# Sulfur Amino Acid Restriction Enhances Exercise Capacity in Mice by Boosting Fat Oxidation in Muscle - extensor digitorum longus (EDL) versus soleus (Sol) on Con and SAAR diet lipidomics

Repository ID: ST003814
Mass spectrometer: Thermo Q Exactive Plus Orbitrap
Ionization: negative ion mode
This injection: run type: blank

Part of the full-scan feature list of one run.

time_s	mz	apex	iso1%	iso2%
668	527.293	6.5e4	35	-
669	551.338	1.2e5	39	-
669	459.327	6.1e4	36	-
675	281.249	2.3e7	19	2
675	363.252	7.3e5	23	-
675	981.860	1.1e5	71	28
675	442.090	9.2e4	29	104
675	377.236	6.1e4	-	-
677	445.255	1.0e5	26	-
681	269.249	3.0e6	19	2
681	351.252	1.0e5	20	-
682	223.028	2.5e5	-	-
682	495.442	1.4e5	36	-
682	239.060	1.0e5	-	-
682	793.168	6.5e4	67	99
684	820.187	1.4e5	75	68
684	223.840	5.9e4	-	-
685	465.431	2.8e5	34	-
688	355.286	8.2e4	-	-
697	403.264	1.1e5	35	-
698	369.301	1.7e5	20	-
698	509.458	6.8e4	30	-
704	307.264	1.8e5	21	-
710	295.264	4.2e5	21	-
720	383.317	1.1e5	27	-
722	325.311	1.2e5	27	-
724	595.529	7.1e4	49	-
727	448.099	7.3e4	-	-
727	377.086	7.0e4	-	-
728	283.264	5.7e7	20	2
728	365.267	1.7e6	19	3
728	983.876	3.7e5	72	23
728	567.536	3.2e5	35	-
728	223.028	2.8e5	-	-
728	444.106	2.7e5	22	94
728	447.271	2.6e5	28	-
728	589.518	1.9e5	28	-
728	379.252	1.9e5	17	11
728	341.223	1.6e5	25	35
728	894.206	1.5e5	83	79
728	529.274	1.0e5	27	-
728	340.924	9.9e4	-	-
728	421.299	8.7e4	-	-
728	368.242	7.6e4	-	-
728	512.245	6.1e4	-	-
730	239.060	9.4e4	-	-
730	867.187	6.3e4	83	89
731	283.412	2.3e5	21	-
737	698.606	6.0e5	49	15
737	671.587	3.9e5	46	32
738	695.632	7.1e5	48	13
740	795.593	2.5e5	61	27
740	339.327	9.9e4	25	-
741	309.280	7.5e5	23	3
744	715.600	4.5e6	49	16
744	718.575	4.0e6	49	12
744	691.556	2.3e6	45	34
744	815.561	1.5e6	63	20
744	701.585	1.4e5	54	-
744	537.489	1.3e5	41	-
744	769.571	9.2e4	40	-
744	787.530	7.9e4	55	-
744	813.565	7.3e4	64	-
750	507.478	2.6e5	38	-
750	654.303	6.0e4	-	-
758	721.647	1.7e5	50	-
760	724.622	1.4e5	40	-
760	697.603	1.0e5	-	-
760	364.322	8.0e4	28	-
762	297.280	3.5e5	21	-
762	821.608	7.3e4	71	-
765	741.616	1.0e6	-	-
765	744.590	9.8e5	49	-
765	397.332	2.4e5	27	-
767	717.572	6.0e5	-	-
767	841.578	4.0e5	62	-
771	729.616	1.6e5	-	-
771	732.591	1.3e5	47	-
771	705.572	8.4e4	47	-
771	968.225	8.3e4	97	86
773	323.296	6.6e4	-	-
781	637.578	7.4e4	41	-
784	459.327	7.5e5	35	7
785	495.304	7.1e4	34	31
790	803.655	9.4e4	-	-
790	745.609	7.9e4	-	-
791	723.663	5.5e6	48	12
791	726.637	5.1e6	45	12
791	699.618	3.3e6	47	33
791	709.646	2.5e5	52	15
791	821.631	1.0e5	-	-
793	823.623	1.8e6	62	-
793	777.632	1.5e5	40	-
793	663.639	6.7e4	-	-
794	367.358	1.5e5	25	-
795	672.292	1.3e5	39	-
795	796.595	9.2e4	-	-
797	746.605	2.6e7	50	13
797	719.587	1.6e7	48	36
797	311.295	1.6e6	22	3
